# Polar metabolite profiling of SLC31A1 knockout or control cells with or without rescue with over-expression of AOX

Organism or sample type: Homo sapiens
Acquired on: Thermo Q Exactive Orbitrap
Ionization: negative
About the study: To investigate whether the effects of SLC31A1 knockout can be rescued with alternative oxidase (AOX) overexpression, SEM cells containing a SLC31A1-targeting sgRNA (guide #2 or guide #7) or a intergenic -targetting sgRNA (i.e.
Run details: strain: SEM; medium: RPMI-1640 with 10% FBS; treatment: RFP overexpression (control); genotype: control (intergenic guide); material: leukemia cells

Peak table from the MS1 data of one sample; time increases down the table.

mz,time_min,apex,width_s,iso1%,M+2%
128.035,0.10,4.6e5,6,-,-
128.035,0.20,5.1e5,6,-,-
129.020,0.31,4.0e5,6,-,-
128.035,0.43,4.8e5,24,-,-
145.014,0.43,3.3e5,9,-,-
128.035,0.70,4.4e5,6,-,-
145.014,0.72,3.2e5,11,-,-
121.030,0.81,3.0e5,10,-,-
80.965,0.84,5.3e5,13,-,-
89.024,1.03,3.7e5,8,-,-
145.014,1.19,3.3e5,30,-,-
865.510,1.45,1.5e5,9,63,-
867.524,1.45,1.2e5,6,-,-
820.527,1.45,9.1e4,6,-,-
747.522,1.48,4.2e5,9,-,-
819.524,1.48,2.2e5,8,-,-
773.540,1.48,1.3e5,8,-,-
821.538,1.48,1.2e5,8,-,-
654.305,1.49,1.1e6,7,33,5
484.306,1.49,3.4e5,8,30,-
339.201,1.49,2.9e5,9,-,-
534.303,1.49,8.7e4,8,-,-
465.306,1.49,7.2e4,6,34,-
788.552,1.50,1.6e6,7,49,16
311.169,1.50,1.3e6,7,20,-
325.185,1.50,1.2e6,9,23,6
883.541,1.50,8.8e5,9,46,-
297.154,1.50,5.3e5,9,22,-
834.534,1.50,5.0e5,9,80,-
836.552,1.50,4.6e5,8,50,-
786.535,1.50,4.2e5,9,48,-
760.521,1.50,4.1e5,9,55,20
861.558,1.50,3.6e5,11,52,-
810.535,1.50,3.5e5,9,60,-
812.550,1.50,3.2e5,7,36,18
838.568,1.50,2.7e5,8,49,-
863.571,1.50,2.5e5,7,-,-
857.526,1.50,2.3e5,8,45,-
626.275,1.50,1.9e5,5,18,-
911.572,1.50,1.7e5,6,-,-
393.770,1.50,1.6e5,9,32,-
913.586,1.50,1.5e5,5,-,-
775.556,1.50,1.5e5,8,-,-
98.398,1.50,1.4e5,7,-,-
859.540,1.50,1.0e5,6,52,-
298.943,1.50,9.8e4,5,-,-
328.287,1.50,9.6e4,10,-,-
668.285,1.50,7.5e4,3,-,-
764.530,1.53,4.7e5,13,-,-
748.534,1.53,3.5e5,19,48,-
284.260,1.53,3.5e5,10,-,-
312.291,1.53,3.3e5,9,-,-
225.010,1.53,1.2e5,3,-,-
154.963,1.53,8.4e4,7,-,-
614.319,1.53,8.3e4,3,-,-
364.988,1.54,1.4e6,13,21,-
281.249,1.54,5.5e5,12,21,-
422.950,1.54,4.4e5,6,-,-
378.968,1.54,3.8e5,10,-,-
455.972,1.54,2.8e5,13,-,-
305.019,1.54,2.5e5,12,-,-
485.992,1.54,2.5e5,14,-,-
269.249,1.54,1.9e5,13,-,-
225.996,1.54,1.1e5,9,-,-
380.060,1.54,8.9e4,6,-,-
306.026,1.54,8.8e4,11,-,-
425.995,1.55,1.4e6,13,-,-
265.029,1.55,1.1e6,12,-,-
256.237,1.55,8.8e5,11,9,-
766.547,1.55,8.5e5,30,48,-
308.981,1.55,7.6e5,9,-,-
243.017,1.55,5.2e5,9,-,-
352.971,1.55,4.7e5,13,18,-
447.136,1.55,3.8e5,7,-,-
259.984,1.55,3.5e5,13,-,-
391.025,1.55,3.3e5,12,-,-
228.022,1.55,3.0e5,5,-,-
185.969,1.55,2.9e5,15,-,-
850.008,1.55,2.9e5,9,-,-
350.014,1.55,2.7e5,4,-,-
244.009,1.55,2.3e5,12,-,-
751.555,1.55,2.3e5,42,-,-
723.521,1.55,2.1e5,16,-,-
122.991,1.55,2.1e5,15,-,-
179.017,1.55,2.0e5,13,-,-
257.990,1.55,1.6e5,9,-,-
423.229,1.55,1.5e5,4,-,-
303.234,1.55,1.3e5,4,-,-
253.217,1.55,1.1e5,13,-,-
277.991,1.55,1.0e5,11,-,-
313.295,1.55,9.3e4,9,-,-
182.028,1.55,8.1e4,18,-,-
330.980,1.55,7.1e4,15,-,-
347.035,1.57,1.6e6,12,15,-
454.969,1.57,1.4e6,12,-,-
420.034,1.57,5.0e5,10,21,-
382.999,1.57,1.7e5,13,-,-
290.991,1.57,1.7e5,10,-,-
275.979,1.57,9.3e5,8,-,-
180.013,1.57,9.2e5,13,-,-
